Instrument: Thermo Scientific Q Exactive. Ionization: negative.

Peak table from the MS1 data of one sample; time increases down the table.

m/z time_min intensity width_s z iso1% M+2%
96.939 16.23 5.7e5 3 - - -
159.965 16.23 3.1e5 81 - - -
356.862 16.23 7.3e4 78 - - -
97.974 16.23 5.9e4 57 - - -
198.893 16.23 5.9e4 68 - - -
154.940 16.24 1.2e5 11 - - -
194.901 16.24 1.0e5 32 - - -
77.015 16.24 6.1e4 54 - - -
390.901 16.24 5.4e4 26 - - -
516.813 16.24 4.2e4 8 - - -
103.040 16.24 2.4e5 6 - - -
125.900 16.24 5.6e4 6 - - -
458.852 16.24 3.8e4 9 - - -
197.895 16.25 2.0e5 71 1 16 -
154.947 16.25 8.2e4 11 - - -
125.900 16.26 5.7e4 5 - - -
120.035 16.27 3.7e5 2 - - -
352.890 16.27 8.3e4 39 - - -
196.951 16.27 4.4e4 40 - - -
97.000 16.28 5.4e5 3 - - -
76.970 16.28 2.5e5 4 - - -
141.069 16.28 1.5e5 4 - - -
119.076 16.28 1.3e5 4 - - -
155.062 16.28 1.3e5 4 - - -
78.981 16.28 9.0e4 4 - - -
95.010 16.28 8.3e4 3 - - -
292.915 16.28 4.6e4 30 - - -
140.965 16.29 1.4e5 2 - - -
118.994 16.29 1.4e5 2 - - -
97.001 16.29 4.7e5 2 - - -
119.077 16.29 1.2e5 2 - - -
95.011 16.29 8.0e4 3 - - -
227.087 16.29 5.3e4 313 - - -
510.859 16.29 5.3e4 25 - - -
96.939 16.30 5.4e5 3 - - -
334.880 16.30 1.5e5 45 - - -
178.884 16.30 7.5e4 37 - - -
103.040 16.31 2.6e5 18 - - -
130.061 16.31 7.6e4 5 - - -
76.970 16.31 2.7e5 1 - - -
